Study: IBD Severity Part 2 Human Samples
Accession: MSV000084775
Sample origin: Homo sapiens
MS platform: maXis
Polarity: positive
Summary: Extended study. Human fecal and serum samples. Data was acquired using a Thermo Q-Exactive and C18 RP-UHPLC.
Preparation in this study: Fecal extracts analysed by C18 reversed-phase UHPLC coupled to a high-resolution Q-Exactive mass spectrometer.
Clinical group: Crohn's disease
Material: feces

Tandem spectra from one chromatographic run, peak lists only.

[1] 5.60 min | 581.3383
- 165.090|51
- 342.017|22
- 343.267|28
- 365.221|26
- 425.348|35
- 426.341|22
- 447.239|28
- 449.260|26
- 463.320|22
- 465.247|26
- 476.208|22
- 497.221|30
- 521.314|29
- 523.322|22
- 533.186|21
- 549.201|33
- 551.206|26
- 557.221|23
- 564.314|31
- 579.311|100

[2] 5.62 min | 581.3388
- 90.977|31
- 142.940|28
- 165.091|31
- 335.039|22
- 425.347|30
- 436.251|21
- 523.324|17
- 579.309|100

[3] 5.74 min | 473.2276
- 82.945|3
- 135.114|3
- 165.092|4
- 214.915|4
- 270.874|3
- 311.372|2
- 411.250|3
- 427.217|38
- 428.218|11
- 429.224|4
- 435.218|3
- 436.242|3
- 445.225|100
- 446.230|39
- 447.226|6
- 449.218|3
- 463.237|4
- 471.351|16

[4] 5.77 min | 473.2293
- 131.001|8
- 199.109|6
- 294.961|8
- 302.901|6
- 349.059|6
- 412.256|7
- 427.218|35
- 428.217|21
- 445.227|100
- 446.231|46
- 447.224|6
- 463.235|7
- 471.349|9

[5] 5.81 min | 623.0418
- 289.944|4
- 331.956|7
- 393.969|15
- 413.978|11
- 415.970|14
- 455.989|10
- 475.995|21
- 477.989|28
- 478.986|6
- 540.006|92
- 541.007|7
- 558.015|26
- 559.023|4
- 623.033|100

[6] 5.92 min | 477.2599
- 165.083|5
- 305.252|11
- 405.059|9
- 411.209|7
- 412.206|6
- 412.731|6
- 421.335|5
- 431.245|49
- 432.255|8
- 434.223|11
- 449.258|100
- 450.256|18
- 451.262|6
- 467.271|37
- 468.273|18
- 477.265|7

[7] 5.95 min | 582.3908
- 83.086|4
- 117.998|5
- 132.011|5
- 142.936|5
- 151.077|5
- 165.091|11
- 205.122|4
- 245.155|4
- 282.077|7
- 457.317|6
- 501.421|4
- 528.302|4
- 546.359|100
- 547.364|45
- 548.362|8
- 579.317|4
- 580.317|4

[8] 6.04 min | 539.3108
- 109.106|7
- 137.095|9
- 149.095|13
- 165.091|100
- 166.093|8
- 205.121|5
- 245.048|71
- 246.054|5
- 289.252|8

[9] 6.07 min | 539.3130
- 135.116|7
- 165.091|100
- 166.094|21
- 167.105|4
- 215.176|4
- 245.047|92
- 246.051|8
- 247.048|6
- 271.245|6
- 275.135|4

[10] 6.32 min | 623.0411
- 269.938|4
- 289.942|5
- 290.928|6
- 331.955|8
- 351.957|5
- 353.954|5
- 393.968|22
- 413.976|12
- 415.972|17
- 455.986|20
- 475.990|26
- 477.989|45
- 540.006|100
- 541.004|9
- 558.014|34
- 559.013|5

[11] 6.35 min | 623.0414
- 291.942|4
- 309.951|4
- 331.957|11
- 351.959|6
- 353.957|7
- 373.964|5
- 393.969|17
- 395.965|4
- 413.979|13
- 415.973|13
- 416.956|5
- 455.986|13
- 457.986|4
- 475.992|18
- 477.991|28
- 478.987|5
- 540.007|100
- 541.008|12
- 558.017|31

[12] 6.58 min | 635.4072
- 362.833|53
- 577.389|100
